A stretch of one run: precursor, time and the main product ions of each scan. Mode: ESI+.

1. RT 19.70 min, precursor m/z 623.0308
623.0333,999|540.0068,794|477.9879,271|558.0168,252|
475.9938,180|455.9881,167|393.9704,155|331.9551,122|
413.9762,120|415.9713,109|541.0093,93|351.9610,70|
287.9473,50|353.9553,44

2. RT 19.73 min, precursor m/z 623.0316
623.0301,999|540.0067,795|477.9893,354|558.0164,311|
393.9716,173|475.9935,164|455.9863,160|415.9699,154|
541.0121,135|413.9774,132|331.9528,85|457.9825,57|
353.9589,55|351.9636,47

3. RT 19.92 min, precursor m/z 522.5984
522.6009,999|260.1172,88|335.1831,66|175.0449,60|
130.0453,55|306.0760,53|414.2650,49|101.0697,49|
194.1225,48|231.0442,47|355.1230,47|192.1292,46|
229.0646,45|466.9845,45

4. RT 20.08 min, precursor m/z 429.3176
429.3183,999|427.3037,135|158.9641,46|383.2267,37|
371.1628,34|229.0448,32|311.1571,31|382.2411,31|
98.0186,30|218.0406,29|177.9895,29|230.0866,27|
246.1165,26|229.1343,25

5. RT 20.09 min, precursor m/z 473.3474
473.3435,999|471.3275,559|132.9893,96|174.0215,68|
100.9365,67|160.0985,67|279.0876,63|334.9572,62|
438.1520,62|148.1215,60|304.0879,60|201.1186,57|
277.0464,55|195.1002,53

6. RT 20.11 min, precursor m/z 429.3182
429.3152,999|427.3027,353|158.9635,189|298.1581,158|
226.9515,148|327.2284,81|137.0678,70|315.0638,70|
135.0283,66|126.9720,65|322.0752,60|242.9712,57|
307.1973,57|372.0947,57

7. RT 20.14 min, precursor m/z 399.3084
399.3089,999|336.2301,194|274.0596,97|195.0071,83|
283.2768,69|334.9978,69|225.1520,68|153.8688,66|
243.1191,66|141.0898,61|272.1544,60|327.1360,60|
251.1274,58|291.1797,57

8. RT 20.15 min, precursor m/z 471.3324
471.3268,999|132.9853,192|469.1913,84|147.1582,70|
248.0261,70|377.2433,68|233.0097,68|202.9882,66|
245.0372,66|214.9906,66|348.0542,64|206.8953,64|
269.9508,60|131.0061,57

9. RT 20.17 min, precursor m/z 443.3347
443.3347,999|441.3241,128|441.2635,78|164.9983,66|
249.1018,48|224.0944,46|203.0316,44|237.0540,40|
257.2289,39|313.1809,37|173.0222,36|165.9925,34|
261.2193,34|251.0183,33

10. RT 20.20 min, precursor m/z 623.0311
623.0315,999|540.0095,758|477.9868,296|226.9526,292|
216.9230,282|558.0117,244|475.9959,212|393.9751,165|
415.9725,152|158.9645,143|455.9840,139|292.9211,87|
413.9806,83|541.0207,82

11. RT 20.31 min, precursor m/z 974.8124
226.9520,999|430.9124,952|362.9274,580|498.8987,338|
566.8906,239|702.8633,146|634.8863,95|158.9626,78|
294.9394,78|216.9192,69|363.9314,63|431.9169,55|
513.2162,43|770.8752,42

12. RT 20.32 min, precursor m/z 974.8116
226.9516,999|430.9144,597|362.9248,498|566.8857,219|
498.9025,194|294.9401,155|158.9649,88|634.8744,84|
702.8625,73|377.2442,51|352.8998,50|227.9552,40

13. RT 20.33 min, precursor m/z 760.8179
226.9513,999|216.9245,437|158.9617,262|420.8828,112|
352.8912,110|362.9197,102|430.9106,91|200.9501,90|
218.9141,63|422.8858,60|294.9376,56|354.8929,53|
227.9555,48|217.9270,46

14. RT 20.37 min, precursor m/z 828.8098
226.9512,999|216.9216,394|420.8821,363|362.9233,359|
430.9162,242|352.9022,216|294.9396,187|377.2538,111|
158.9620,110|760.4952,96|404.9130,82|227.9598,80|
422.8813,80|559.5317,72

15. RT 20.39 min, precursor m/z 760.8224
226.9518,999|216.9224,355|158.9622,223|352.9012,217|
420.8843,133|362.9271,120|218.9186,110|200.9528,82|
422.8833,66|430.9279,63|354.8914,58|757.4979,49|
286.9024,47|691.5084,43

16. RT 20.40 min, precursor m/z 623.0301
623.0317,999|540.0069,622|226.9518,302|216.9244,265|
477.9940,255|475.9883,244|393.9660,210|158.9645,154|
558.0200,146|455.9842,141|331.9589,123|541.0065,105|
415.9780,96|413.9760,96

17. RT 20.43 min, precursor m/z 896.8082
226.9501,999|352.9008,263|216.9231,228|362.9279,213|
420.8890,201|422.8777,129|158.9673,122|140.0693,99|
430.9047,89|488.8760,75|563.5231,74|290.0426,73|
377.2442,65|271.0105,63

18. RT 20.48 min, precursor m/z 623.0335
623.0303,999|540.0078,888|558.0152,387|477.9929,349|
475.9953,263|393.9714,258|415.9716,234|455.9857,217|
331.9533,183|413.9790,168|541.0066,149|351.9601,106|
269.9382,94|290.9270,88

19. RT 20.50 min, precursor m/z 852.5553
549.4854,999|550.4962,379|551.4987,234|220.0379,177|
237.2144,172|188.0962,160|313.2755,132|768.5188,105|
268.0637,98|239.2384,76|165.1245,75|242.9241,75|
356.2747,67|485.3333,65

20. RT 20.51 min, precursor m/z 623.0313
623.0320,999|540.0080,877|477.9893,282|393.9725,260|
558.0166,232|475.9915,220|455.9883,122|415.9738,98|
351.9581,93|541.0117,90|413.9738,87|289.9439,82|
331.9569,57|395.9674,55

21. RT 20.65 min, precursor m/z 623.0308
623.0316,999|540.0068,801|477.9890,323|558.0156,274|
475.9908,203|393.9690,182|455.9882,155|413.9763,140|
331.9547,122|541.0060,117|415.9753,99|351.9589,64|
457.9820,51|353.9558,51

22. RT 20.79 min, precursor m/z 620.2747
540.0056,999|558.0151,336|477.9886,330|455.9918,178|
393.9727,173|475.9935,170|413.9778,145|331.9537,116|
415.9749,108|541.0077,99|351.9603,73|289.9433,67|
457.9819,59|353.9543,55

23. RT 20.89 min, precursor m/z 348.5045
137.0464,999|152.0550,216|136.0602,62|138.0483,52|
97.0155,50|205.0920,49|108.9229,43|113.8918,43|
283.2268,43|139.0565,42|309.0367,42|288.0129,42|
280.9734,41|130.0920,40

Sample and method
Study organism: Colostethus panamansis
MS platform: maXis
Study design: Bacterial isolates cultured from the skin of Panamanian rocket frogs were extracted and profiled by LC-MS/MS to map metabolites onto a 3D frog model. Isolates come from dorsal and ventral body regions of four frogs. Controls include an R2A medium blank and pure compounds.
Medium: R2A broth
Extract: ethyl acetate
Setting: dorsal skin
Data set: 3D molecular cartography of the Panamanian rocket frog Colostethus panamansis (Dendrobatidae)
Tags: Colostethus panamansis, 3D molecular cartography, skin-associated bacteria
Accession: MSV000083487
